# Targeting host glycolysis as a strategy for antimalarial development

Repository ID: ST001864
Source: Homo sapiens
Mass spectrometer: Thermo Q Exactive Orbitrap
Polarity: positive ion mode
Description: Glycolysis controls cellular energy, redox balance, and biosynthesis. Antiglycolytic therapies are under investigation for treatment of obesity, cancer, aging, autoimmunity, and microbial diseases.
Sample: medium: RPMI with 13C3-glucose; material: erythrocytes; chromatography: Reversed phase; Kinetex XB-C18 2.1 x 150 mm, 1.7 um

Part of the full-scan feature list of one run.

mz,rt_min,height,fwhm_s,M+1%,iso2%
223.939,0.96,3.6e5,3,-,-
227.945,0.96,3.6e5,4,-,-
102.971,0.96,3.5e5,5,-,-
81.521,0.96,3.4e5,7,-,-
97.992,0.96,3.3e5,12,-,-
82.538,0.97,2.4e7,6,1,-
128.019,0.97,2.3e7,5,3,15
151.035,0.97,1.8e7,5,5,15
131.118,0.97,1.0e7,14,-,-
123.041,0.97,9.1e6,5,4,14
100.025,0.97,8.5e6,6,2,16
94.046,0.97,8.5e6,6,-,-
82.015,0.97,4.1e6,5,2,13
83.537,0.97,3.7e6,6,-,-
105.004,0.97,3.2e6,5,12,14
83.038,0.97,3.1e6,6,-,-
129.020,0.97,2.8e6,5,9,10
73.533,0.97,2.5e6,5,-,-
152.036,0.97,2.2e6,5,10,6
157.084,0.97,2.1e6,3,-,-
118.035,0.97,1.6e6,7,15,18
146.030,0.97,1.6e6,7,12,17
141.051,0.97,1.6e6,7,12,15
86.994,0.97,1.5e6,5,13,14
112.007,0.97,1.4e6,5,-,-
111.010,0.97,1.2e6,5,-,-
124.041,0.97,1.1e6,5,-,-
101.026,0.97,1.1e6,6,10,-
101.031,0.97,1.0e6,6,-,-
231.971,0.97,9.9e5,4,23,59
94.547,0.97,6.5e5,7,-,-
91.543,0.97,5.6e5,9,-,-
83.015,0.97,5.5e5,5,-,-
156.014,0.97,5.2e5,6,-,-
132.998,0.97,5.2e5,6,-,-
254.987,0.97,5.2e5,4,29,59
163.045,0.97,4.7e5,5,-,-
208.955,0.97,4.1e5,4,-,-
74.531,0.97,3.5e5,6,-,-
74.033,0.97,3.3e5,5,-,-
89.524,0.97,3.3e5,5,-,-
68.983,0.97,3.1e5,5,-,-
71.030,0.98,4.5e6,7,-,-
242.000,0.98,1.9e6,4,25,28
83.040,0.98,1.5e6,6,-,-
94.546,0.98,1.1e6,6,-,-
218.984,0.98,1.0e6,5,27,28
72.029,0.98,7.4e5,6,-,-
71.530,0.98,6.4e5,7,-,-
223.989,0.98,4.9e5,4,22,31
200.973,0.98,3.6e5,5,-,-
80.035,0.98,3.0e5,7,-,-
95.045,0.99,1.3e6,6,-,-
265.016,0.99,5.5e5,5,26,31
158.165,0.99,4.0e5,9,-,-
72.082,0.99,3.8e5,9,-,-
203.223,1.01,8.5e6,5,10,-
129.139,1.01,2.8e6,5,8,-
157.084,1.01,2.8e6,12,7,-
147.113,1.01,2.0e6,9,7,-
133.097,1.01,1.8e6,7,7,-
116.071,1.01,1.6e6,7,-,-
112.113,1.01,1.4e6,5,9,-
215.223,1.01,1.3e6,6,11,-
130.086,1.01,1.1e6,9,-,-
122.058,1.01,5.3e5,12,-,-
96.922,1.01,4.0e5,5,-,-
171.099,1.01,3.1e5,12,-,-
112.896,1.02,1.3e6,7,-,-
114.893,1.02,3.7e5,8,-,-
122.925,1.03,1.1e7,2,-,-
146.165,1.03,7.3e6,6,8,-
264.844,1.03,8.0e5,7,-,-
204.957,1.03,5.4e5,5,-,-
248.871,1.03,4.2e5,7,-,-
101.004,1.04,2.0e6,11,-,-
288.918,1.04,1.2e6,5,14,22
239.162,1.04,8.6e5,12,-,-
236.905,1.04,6.9e5,6,12,29
272.944,1.04,6.0e5,5,-,-
266.842,1.04,4.1e5,7,-,-
304.892,1.05,1.4e6,6,14,27
440.867,1.05,6.3e5,5,17,27
372.880,1.05,6.2e5,5,14,28
356.906,1.05,5.3e5,5,-,-
388.854,1.05,4.7e5,5,18,37
424.893,1.05,4.0e5,5,-,-
508.855,1.05,3.5e5,5,-,-
122.925,1.06,2.8e7,3,-,-
320.866,1.06,1.3e6,5,15,36
456.841,1.06,6.1e5,5,17,32
472.816,1.06,3.8e5,5,-,-
99.532,1.06,3.7e5,17,-,-
524.829,1.06,3.6e5,5,-,-
287.162,1.08,7.5e5,10,-,-
116.977,1.08,4.0e5,10,-,-
189.160,1.09,2.9e6,6,10,-
766.759,1.09,7.3e5,5,-,-
177.061,1.09,3.5e5,7,-,-
122.925,1.10,4.2e7,3,1,15
274.873,1.10,2.3e7,5,3,21
258.899,1.10,1.6e7,5,3,15
290.847,1.10,1.0e7,5,4,28
242.925,1.10,8.4e6,6,3,8
206.886,1.10,7.8e6,5,2,22
190.912,1.10,7.5e6,5,2,14
410.848,1.10,4.9e6,5,7,22
494.809,1.10,4.9e6,5,7,28
426.822,1.10,4.8e6,5,6,28
478.836,1.10,3.9e6,5,8,22
342.861,1.10,3.6e6,5,5,24
510.784,1.10,3.4e6,5,7,37
394.874,1.10,3.0e6,5,6,15
90.977,1.10,3.0e6,7,-,-
106.951,1.10,2.9e6,7,-,-
358.835,1.10,2.8e6,5,5,27
562.797,1.10,2.5e6,5,9,27
326.887,1.10,2.3e6,5,-,-
578.771,1.10,2.2e6,5,8,34
442.796,1.10,2.2e6,5,6,35
462.861,1.10,2.1e6,6,-,-
174.938,1.10,2.1e6,6,-,-
226.951,1.10,2.0e6,7,-,-
646.758,1.10,1.9e6,5,10,41
546.823,1.10,1.8e6,5,-,-
630.784,1.10,1.7e6,5,9,28
714.745,1.10,1.4e6,5,14,40
526.757,1.10,1.3e6,5,8,47
662.732,1.10,1.3e6,4,11,44
730.719,1.10,1.1e6,4,16,48
782.733,1.10,1.1e6,4,15,33
698.771,1.10,1.1e6,5,14,29
614.810,1.10,1.1e6,5,-,-
378.900,1.10,9.9e5,5,-,-
798.707,1.10,9.8e5,4,20,50
158.964,1.10,9.2e5,7,-,-
530.849,1.10,8.8e5,5,-,-
746.693,1.10,7.6e5,4,16,52
814.681,1.10,7.5e5,4,20,54
310.913,1.10,7.4e5,6,-,-
446.888,1.10,7.2e5,5,-,-
193.035,1.10,7.0e5,7,-,-
682.798,1.10,6.6e5,5,-,-
866.694,1.10,6.3e5,5,21,49
678.706,1.10,5.8e5,4,-,-
850.720,1.10,5.6e5,5,23,48
882.668,1.10,5.3e5,4,-,-
209.009,1.10,5.3e5,5,-,-
598.836,1.10,4.8e5,5,-,-
458.770,1.10,4.3e5,4,-,-
834.746,1.10,4.1e5,5,-,-
548.821,1.10,3.9e5,5,-,-
750.785,1.10,3.8e5,5,-,-
830.655,1.10,3.5e5,4,-,-
328.884,1.10,3.3e5,5,-,-
464.859,1.10,3.3e5,5,-,-
223.025,1.10,3.1e5,5,-,-
680.704,1.10,3.0e5,4,-,-
610.719,1.10,3.0e5,4,-,-
236.080,1.11,1.8e6,5,-,-
84.912,1.11,1.2e6,8,-,-
594.745,1.11,1.1e6,4,-,-
235.057,1.11,7.9e5,5,-,-
251.031,1.11,5.7e5,5,-,-
197.101,1.11,5.1e5,7,-,-
301.141,1.11,4.8e5,12,-,-
86.909,1.11,4.8e5,8,-,-
596.743,1.11,4.8e5,4,-,-
278.869,1.11,3.6e5,5,-,-
216.015,1.11,3.4e5,5,-,-
374.809,1.11,3.1e5,4,-,-
450.992,1.13,5.3e6,3,-,-
367.031,1.13,4.8e6,3,-,-
466.967,1.13,4.2e6,3,-,-
534.954,1.13,2.9e6,3,-,-
435.019,1.13,2.5e6,3,-,-
518.980,1.13,2.4e6,3,-,-
602.941,1.13,1.8e6,2,-,-
173.058,1.13,1.8e6,10,-,-
670.928,1.13,1.6e6,2,-,-
351.057,1.13,1.4e6,3,-,-
400.977,1.13,1.4e6,2,-,-
317.115,1.13,1.2e6,9,18,-
357.250,1.13,1.2e6,9,-,-
213.075,1.13,1.0e6,4,-,-
452.990,1.13,8.6e5,3,-,-
255.136,1.13,6.2e5,8,-,-
245.079,1.13,5.0e5,12,-,-
233.078,1.13,3.3e5,13,-,-
315.018,1.14,6.0e7,3,8,16
299.044,1.14,5.2e7,3,8,9
104.107,1.14,1.7e7,4,5,-
283.070,1.14,1.1e7,3,7,-
383.005,1.14,8.6e6,2,-,-
398.979,1.14,6.8e6,2,-,-
591.072,1.14,5.5e6,2,-,-
521.169,1.14,2.2e6,3,17,-
385.002,1.14,1.5e6,2,-,-
281.055,1.14,1.0e6,4,-,-
543.151,1.14,9.7e5,2,-,-
198.124,1.14,5.5e5,6,-,-
265.112,1.14,5.5e5,3,-,-
302.115,1.14,4.7e5,3,-,-
369.249,1.14,3.7e5,3,-,-
277.062,1.15,3.3e8,4,8,9
261.088,1.15,1.4e8,4,8,4
162.112,1.15,2.6e7,3,8,-
499.186,1.15,1.4e7,4,19,8
175.119,1.15,1.3e7,4,6,-
737.285,1.15,8.8e6,4,27,14
575.098,1.15,6.0e6,3,-,-
537.142,1.15,4.3e6,3,23,19
559.124,1.15,3.4e6,3,21,-
553.116,1.15,3.0e6,3,-,-
179.128,1.15,2.1e6,3,21,-
775.241,1.15,2.1e6,3,-,-
156.077,1.15,1.9e6,5,8,-
200.068,1.15,1.7e6,4,-,-
413.217,1.15,1.6e6,3,-,-
759.267,1.15,1.4e6,3,-,-
797.223,1.15,1.4e6,3,-,-
577.095,1.15,1.4e6,2,-,-
835.178,1.15,1.4e6,3,-,-
813.196,1.15,1.1e6,3,-,-
99.093,1.15,1.1e6,3,-,-
292.017,1.15,1.0e6,3,-,-
207.014,1.15,9.5e5,3,-,-
222.988,1.15,8.6e5,3,-,-
185.128,1.15,8.5e5,3,-,-
851.152,1.15,8.3e5,3,-,-
184.094,1.15,7.7e5,3,-,-
69.265,1.15,6.8e5,4,-,-
203.150,1.15,6.4e5,3,-,-
555.114,1.15,6.0e5,3,-,-
85.077,1.15,5.2e5,6,-,-
110.072,1.15,5.0e5,4,-,-
65.271,1.15,3.0e5,3,-,-
239.106,1.16,8.5e8,4,8,4
477.204,1.16,1.4e8,4,19,8
515.161,1.16,2.2e7,4,17,15
146.118,1.16,1.3e7,3,7,-
715.303,1.16,1.2e7,3,32,17
185.032,1.16,5.3e6,3,-,-
240.104,1.16,4.9e6,4,-,-
753.259,1.16,3.4e6,4,34,22
169.058,1.16,3.3e6,3,-,-
170.033,1.16,3.2e6,3,-,-
76.040,1.16,2.6e6,3,-,-
296.066,1.16,2.4e6,3,-,-
242.642,1.16,1.7e6,3,22,-
158.961,1.16,1.5e6,4,-,-
407.157,1.16,1.5e6,3,-,-
280.091,1.16,1.4e6,3,-,-
154.059,1.16,1.3e6,3,-,-
230.113,1.16,1.3e6,3,-,-
88.040,1.16,1.1e6,2,-,-
371.196,1.16,1.1e6,4,-,-
295.026,1.16,1.0e6,4,-,-
152.038,1.16,8.6e5,4,-,-
113.964,1.16,8.0e5,4,-,-
99.513,1.16,7.5e5,4,-,-
206.152,1.16,7.1e5,4,-,-
293.026,1.16,6.7e5,4,-,-
155.043,1.16,6.5e5,3,-,-
151.048,1.16,5.6e5,3,-,-
79.477,1.16,5.5e5,3,-,-
834.353,1.16,5.2e5,3,-,-
221.095,1.16,5.0e5,4,-,-
369.217,1.16,4.7e5,3,-,-
171.017,1.16,4.7e5,3,-,-
152.022,1.16,4.5e5,3,-,-
186.956,1.16,4.4e5,4,-,-
130.966,1.16,4.4e5,4,-,-
87.045,1.16,4.3e5,3,-,-
297.021,1.16,4.1e5,6,-,-
141.959,1.16,3.5e5,4,-,-
115.964,1.16,3.2e5,4,-,-
195.080,1.16,3.2e5,3,-,-
119.299,1.16,3.1e5,4,-,-
147.076,1.17,9.2e7,3,6,1
130.050,1.17,6.3e7,3,6,1
385.175,1.17,3.5e7,3,14,4
133.080,1.17,1.3e7,3,9,-
90.056,1.17,1.2e7,4,3,-
129.066,1.17,1.1e7,3,5,-
120.066,1.17,1.0e7,4,5,-
133.061,1.17,8.3e6,4,5,-
258.110,1.17,7.8e6,3,11,-
106.050,1.17,7.6e6,4,3,-
84.045,1.17,7.4e6,3,6,-
370.175,1.17,7.1e6,3,12,-
74.061,1.17,6.8e6,4,-,-
176.103,1.17,5.2e6,3,-,-
159.076,1.17,3.9e6,3,5,-
371.159,1.17,3.6e6,4,10,-
114.067,1.17,3.5e6,4,-,-
370.164,1.17,2.4e6,3,-,-
116.071,1.17,2.2e6,3,-,-
101.071,1.17,2.2e6,3,-,-
530.115,1.17,1.9e6,4,49,-
414.201,1.17,1.2e6,3,-,-
87.056,1.17,1.0e6,4,-,-
136.048,1.17,9.6e5,3,-,-
533.124,1.17,9.0e5,4,-,-
148.074,1.17,8.0e5,3,-,-
214.059,1.17,7.1e5,3,-,-
344.149,1.17,6.9e5,3,-,-
198.085,1.17,5.0e5,3,-,-
116.035,1.17,4.9e5,3,-,-
101.060,1.17,4.5e5,3,-,-
109.102,1.17,4.2e5,3,-,-
230.566,1.17,4.1e5,3,-,-
148.977,1.17,3.9e5,3,-,-
88.077,1.17,3.9e5,4,-,-
149.060,1.17,3.8e5,3,-,-
229.062,1.17,3.6e5,3,-,-
176.972,1.17,3.4e5,4,-,-
132.077,1.18,2.7e8,3,0,-
79.022,1.18,3.3e7,4,-,-
156.042,1.18,1.4e7,3,-,-
140.068,1.18,9.2e6,3,-,-
133.074,1.18,2.8e6,3,-,-
102.055,1.18,2.6e6,8,-,-
83.061,1.18,1.9e6,4,-,-
184.073,1.18,1.7e6,4,-,-
444.161,1.18,1.5e6,3,-,-
441.151,1.18,1.3e6,3,-,-
70.066,1.18,1.1e6,2,-,-
184.090,1.18,9.9e5,4,-,-
358.164,1.18,7.1e5,3,-,-
191.103,1.18,6.4e5,3,-,-
349.616,1.18,5.9e5,3,-,-
348.111,1.18,5.6e5,3,-,-
323.145,1.18,5.4e5,3,-,-
90.527,1.18,5.4e5,4,-,-
111.117,1.18,4.8e5,4,-,-
602.219,1.18,4.7e5,3,-,-
166.053,1.18,4.7e5,4,-,-
236.991,1.18,4.6e5,3,-,-
113.071,1.18,4.5e5,3,-,-
157.134,1.18,4.2e5,4,-,-
496.177,1.18,3.5e5,3,-,-
205.082,1.18,3.2e5,3,-,-
118.086,1.19,1.8e8,4,6,1
206.063,1.19,2.5e7,3,3,-
203.052,1.19,2.4e7,3,6,-
222.036,1.19,8.7e6,3,-,-
219.026,1.19,7.9e6,3,-,-
138.055,1.19,3.6e6,2,-,-
249.155,1.19,2.3e6,3,-,-
149.023,1.19,2.3e6,4,-,-
239.116,1.19,1.8e6,5,-,-
126.022,1.19,1.8e6,3,-,-
146.081,1.19,1.4e6,3,19,-
104.071,1.19,9.8e5,4,-,-
329.585,1.19,9.2e5,4,-,-
472.081,1.19,9.0e5,3,-,-
475.090,1.19,8.9e5,3,-,-
420.065,1.19,8.5e5,3,-,-
85.029,1.19,8.4e5,4,-,-
114.055,1.19,7.9e5,4,-,-
322.104,1.19,7.3e5,3,-,-
119.084,1.19,6.0e5,3,-,-
221.025,1.19,5.8e5,3,-,-
199.169,1.19,5.4e5,3,-,-
128.071,1.19,4.6e5,3,-,-
135.102,1.19,4.4e5,3,-,-
127.087,1.19,4.1e5,3,-,-
80.050,1.19,3.7e5,3,-,-
127.112,1.19,3.7e5,3,-,-
87.093,1.19,3.6e5,4,-,-
177.164,1.19,3.6e5,3,-,-
136.022,1.19,3.5e5,3,-,-
163.978,1.19,3.4e5,6,-,-
116.071,1.20,6.7e7,3,5,-
81.018,1.20,1.9e7,3,-,-
257.147,1.20,1.3e6,3,-,-
354.169,1.20,1.2e6,3,-,-
244.079,1.20,9.7e5,3,-,-
187.108,1.20,3.5e5,3,-,-
79.022,1.21,3.2e9,2,-,-
144.102,1.21,2.4e7,3,7,-
160.133,1.21,1.9e7,3,8,-
192.159,1.21,7.3e6,3,-,-
203.139,1.21,4.6e6,3,-,-
468.194,1.21,2.1e6,2,-,-
188.128,1.21,1.6e6,3,-,-
260.053,1.21,1.4e6,3,-,-
461.263,1.21,1.2e6,2,-,-
175.108,1.21,9.5e5,3,-,-
268.052,1.21,8.2e5,2,-,-
279.047,1.21,3.9e5,4,-,-
161.092,1.21,3.9e5,4,-,-
132.102,1.22,3.1e8,2,7,-
86.097,1.22,9.5e7,2,6,-
101.004,1.22,8.4e7,9,2,5
123.056,1.22,6.2e7,3,6,-
204.123,1.22,5.9e7,2,10,-
182.081,1.22,3.6e7,2,10,-
241.154,1.22,2.8e7,2,13,-
